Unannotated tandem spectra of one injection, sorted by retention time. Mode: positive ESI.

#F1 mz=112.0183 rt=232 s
strong (>30%): 98.0076 89.0023
medium (5-30%): 100.0114 77.0134
weak (<5%): 88.0048

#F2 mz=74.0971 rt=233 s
strong (>30%): 74.0970
medium (5-30%): 57.0342 56.0502
weak (<5%): 71.0129 57.0706

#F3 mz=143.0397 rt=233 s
strong (>30%): 120.0238 97.0080
medium (5-30%): 138.0344 118.9673 102.0134 78.9975 69.0340 60.9871

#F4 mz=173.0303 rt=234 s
strong (>30%): 150.0142 132.0037 122.0194
medium (5-30%): 173.0299 149.9799 148.9771 145.0354 131.9688 130.9665 107.9508 104.0089 99.0037
weak (<5%): 89.9403 80.9932

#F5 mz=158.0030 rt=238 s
strong (>30%): 125.0027 106.9923 97.0080
medium (5-30%): 148.0183 134.9725 130.0081 120.0240 116.9617 93.9464 78.9976 75.9360

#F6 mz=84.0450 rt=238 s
strong (>30%): 84.0449
medium (5-30%): 56.0502

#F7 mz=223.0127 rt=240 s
strong (>30%): 199.9966 176.9806
medium (5-30%): 194.9911 181.9858 158.9699 73.0290
weak (<5%): 174.9846 89.0601

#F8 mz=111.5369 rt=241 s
strong (>30%): 98.0076 97.0100 89.0023 88.0048
medium (5-30%): 100.0111 77.0132

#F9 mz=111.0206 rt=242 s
strong (>30%): 97.0100 88.0047

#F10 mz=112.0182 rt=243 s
strong (>30%): 98.0076 89.0024
medium (5-30%): 100.0114 88.0047
weak (<5%): 107.0128 79.9970 77.0134

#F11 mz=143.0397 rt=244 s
strong (>30%): 120.0238 97.0080
medium (5-30%): 138.0342 118.9675 102.0133 97.0649 83.0495 78.9975 60.9872
weak (<5%): 69.0340

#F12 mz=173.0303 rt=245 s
strong (>30%): 150.0142 132.0037 122.0195
medium (5-30%): 173.0300 149.9794 148.9771 145.0352 136.0703 131.9684 130.9666 107.9509 99.0037 72.0814 56.9655
weak (<5%): 104.0090 97.0080 89.9403 80.9931

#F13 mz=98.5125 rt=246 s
strong (>30%): 56.9655
medium (5-30%): 70.0659
weak (<5%): 71.0497

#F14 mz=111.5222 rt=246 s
strong (>30%): 98.0076 97.0099 89.0023 88.0047
medium (5-30%): 100.0115 77.0134

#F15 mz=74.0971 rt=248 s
strong (>30%): 74.0970
medium (5-30%): 57.0342 56.0502
weak (<5%): 57.0706

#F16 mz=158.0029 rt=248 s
strong (>30%): 125.0027 106.9923 97.0080
medium (5-30%): 148.0184 134.9724 130.0081 120.0238 116.9618 93.9464 78.9976 75.9360
weak (<5%): 115.9643 112.0759

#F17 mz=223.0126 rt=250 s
strong (>30%): 199.9966 176.9806
medium (5-30%): 194.9912 181.9862 158.9700 73.0290
weak (<5%): 89.0601

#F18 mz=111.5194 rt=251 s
strong (>30%): 98.0075 97.0100 89.0024 88.0047
medium (5-30%): 100.0114

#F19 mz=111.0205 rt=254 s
strong (>30%): 97.0099 88.0047
weak (<5%): 100.0117

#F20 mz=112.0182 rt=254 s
strong (>30%): 98.0076 89.0023
medium (5-30%): 100.0113 88.0046
weak (<5%): 79.9969

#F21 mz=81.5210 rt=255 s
strong (>30%): 56.9655
medium (5-30%): 79.0549 74.8940 54.0345

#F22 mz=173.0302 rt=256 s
strong (>30%): 150.0142 132.0036 122.0194
medium (5-30%): 173.0300 149.9799 148.9771 145.0352 131.9679 130.9664 99.0037
weak (<5%): 107.9508 104.0088 97.0080

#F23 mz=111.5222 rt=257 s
strong (>30%): 97.0099 89.0023 88.0047
medium (5-30%): 100.0113 98.0076
weak (<5%): 78.9996

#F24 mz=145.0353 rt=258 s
strong (>30%): 122.0194
medium (5-30%): 145.0353 121.9663 99.0445 97.0080 78.9976
weak (<5%): 60.9871

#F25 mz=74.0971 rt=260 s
strong (>30%): 74.0970
medium (5-30%): 57.0342 56.0502
weak (<5%): 70.6539 57.0705

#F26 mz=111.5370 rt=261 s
strong (>30%): 98.0076 97.0099 89.0023 88.0047
medium (5-30%): 100.0117

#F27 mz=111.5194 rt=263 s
strong (>30%): 97.0099 89.0024 88.0047
medium (5-30%): 100.0113 98.0076

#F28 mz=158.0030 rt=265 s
strong (>30%): 125.0026 116.9617 106.9923 97.0080
medium (5-30%): 148.0186 134.9723 130.0079 120.0238 115.9642 112.0760 93.9464 78.9975 75.9360 74.9381

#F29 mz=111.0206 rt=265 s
strong (>30%): 97.0100 88.0047
medium (5-30%): 78.9994

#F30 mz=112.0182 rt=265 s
strong (>30%): 98.0077 89.0024
medium (5-30%): 100.0113 88.0048

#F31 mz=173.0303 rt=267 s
strong (>30%): 150.0141 132.0036 122.0194 99.0036
medium (5-30%): 173.0300 149.9791 148.9769 145.0352 131.9685 130.9664 104.0090
weak (<5%): 107.9506 89.9403 80.9931

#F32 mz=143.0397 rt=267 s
strong (>30%): 120.0238 97.0080
medium (5-30%): 138.0343 118.9678 102.0129 78.9976 69.0341
weak (<5%): 125.0229

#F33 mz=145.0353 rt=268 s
strong (>30%): 122.0194
medium (5-30%): 145.0352 121.9663 97.0080 78.9976
weak (<5%): 99.0445 62.9297 60.9872

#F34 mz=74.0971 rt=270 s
strong (>30%): 74.0970
medium (5-30%): 57.0342 56.0502
weak (<5%): 57.0706

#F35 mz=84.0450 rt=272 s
strong (>30%): 84.0449
medium (5-30%): 56.0502

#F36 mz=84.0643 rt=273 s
strong (>30%): 56.0502

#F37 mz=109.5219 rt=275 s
strong (>30%): 87.0045
medium (5-30%): 96.0097 77.9992
weak (<5%): 98.0139

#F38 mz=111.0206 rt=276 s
strong (>30%): 97.0099 88.0047
weak (<5%): 100.0112

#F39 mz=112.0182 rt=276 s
strong (>30%): 98.0076 89.0023
medium (5-30%): 100.0113
weak (<5%): 107.0129 97.0100 88.0047 79.9969

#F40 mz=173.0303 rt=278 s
strong (>30%): 150.0141 132.0036 122.0194
medium (5-30%): 173.0299 149.9799 148.9769 145.0353 131.9685 130.9664 104.0089 99.0036
weak (<5%): 107.9507 89.9403 80.9932

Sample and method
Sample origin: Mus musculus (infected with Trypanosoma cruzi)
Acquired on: Q Exactive
Study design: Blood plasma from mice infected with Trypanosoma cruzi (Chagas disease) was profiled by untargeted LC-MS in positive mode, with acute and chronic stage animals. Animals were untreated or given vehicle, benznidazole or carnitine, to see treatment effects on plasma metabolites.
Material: blood plasma
Extract: methanol (100%)
Run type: standard
Method: polar C18, positive mode, Q Exactive
Title: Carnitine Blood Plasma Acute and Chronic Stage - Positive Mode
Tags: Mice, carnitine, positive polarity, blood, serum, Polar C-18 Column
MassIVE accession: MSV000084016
